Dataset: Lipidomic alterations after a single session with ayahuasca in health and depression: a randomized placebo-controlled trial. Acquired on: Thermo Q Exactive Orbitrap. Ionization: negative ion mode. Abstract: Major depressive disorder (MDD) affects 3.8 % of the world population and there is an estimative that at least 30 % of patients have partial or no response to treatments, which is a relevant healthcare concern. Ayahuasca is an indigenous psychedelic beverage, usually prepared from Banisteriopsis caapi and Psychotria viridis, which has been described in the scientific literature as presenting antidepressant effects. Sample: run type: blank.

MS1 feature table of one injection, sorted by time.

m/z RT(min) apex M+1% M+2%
361.166 1.11 7.4e4 - -
431.229 1.11 7.3e4 - -
134.865 1.11 6.7e4 - -
459.283 1.13 1.5e5 - -
146.960 1.13 1.1e5 - -
527.206 1.13 8.0e4 - -
355.122 1.13 7.9e4 - -
327.145 1.13 7.1e4 - -
167.071 1.13 6.7e4 - -
141.012 1.14 3.9e5 - -
491.229 1.14 1.9e5 38 -
462.257 1.14 8.8e4 - -
779.365 1.14 7.0e4 - -
316.925 1.15 1.5e5 - -
654.808 1.15 1.1e5 - -
405.250 1.15 1.0e5 - -
294.943 1.15 8.1e4 - -
321.220 1.16 1.6e5 - -
456.143 1.16 1.2e5 - -
146.972 1.16 1.1e5 - -
429.124 1.16 1.1e5 - -
487.314 1.18 3.2e5 24 -
490.289 1.18 2.9e5 22 -
463.270 1.18 1.8e5 - -
456.169 1.18 7.9e4 - -
297.008 1.19 1.2e5 - -
275.971 1.19 8.3e4 - -
172.965 1.19 8.1e4 - -
838.366 1.20 1.0e5 - -
410.162 1.21 1.7e5 - -
407.187 1.21 1.6e5 - -
835.392 1.23 3.0e5 55 -
537.347 1.23 8.3e4 - -
140.972 1.24 1.9e5 - -
396.876 1.24 1.4e5 - -
352.949 1.24 1.2e5 - -
125.900 1.24 1.2e5 - -
246.994 1.24 1.1e5 - -
691.439 1.24 9.7e4 - -
463.013 1.24 7.8e4 - -
282.252 1.24 7.1e4 - -
541.359 1.24 7.1e4 - -
477.249 1.25 2.4e5 38 -
421.143 1.25 9.2e4 - -
659.322 1.25 7.0e4 - -
695.300 1.26 4.0e5 43 38
583.346 1.26 7.6e4 - -
144.028 1.29 1.4e5 - -
415.887 1.29 1.1e5 - -
519.260 1.31 1.1e5 - -
543.284 1.31 8.1e4 - -
125.900 1.32 1.3e5 - -
442.867 1.32 7.5e4 - -
631.393 1.34 2.9e5 23 -
141.063 1.34 1.7e5 - -
736.139 1.34 1.4e5 63 -
223.029 1.35 9.9e4 - -
248.080 1.35 8.9e4 - -
227.129 1.36 8.5e4 - -
364.929 1.36 6.8e4 - -
141.012 1.37 3.7e5 - -
421.203 1.37 1.1e5 - -
114.936 1.37 1.0e5 - -
223.134 1.37 7.2e4 - -
775.370 1.37 7.1e4 - -
764.329 1.39 1.1e5 - -
561.152 1.39 1.1e5 - -
737.309 1.39 9.0e4 - -
172.950 1.39 8.5e4 - -
537.347 1.40 2.7e5 - -
761.355 1.40 2.4e5 48 -
842.591 1.40 8.4e4 - -
374.920 1.40 7.3e4 - -
227.036 1.40 6.8e4 - -
320.997 1.41 2.6e5 - -
625.164 1.41 2.5e5 - -
412.905 1.41 2.1e5 - -
238.994 1.41 2.0e5 - -
142.975 1.41 1.9e5 - -
352.938 1.41 1.3e5 - -
162.940 1.41 1.2e5 - -
430.861 1.42 1.5e5 - -
146.960 1.42 1.4e5 - -
424.178 1.42 9.5e4 - -
434.886 1.42 7.8e4 - -
146.918 1.42 6.7e4 - -
144.028 1.44 1.8e5 - -
403.000 1.44 1.2e5 - -
533.276 1.45 4.1e5 43 -
330.902 1.45 2.0e5 - -
270.935 1.45 1.6e5 - -
715.450 1.45 7.0e4 - -
689.177 1.46 2.8e5 29 -
466.231 1.46 7.0e4 - -
364.929 1.46 6.7e4 - -
460.201 1.47 1.1e5 - -
692.151 1.47 8.7e4 - -
433.182 1.47 8.3e4 - -
753.189 1.49 2.2e5 32 -
549.295 1.51 3.7e5 22 23
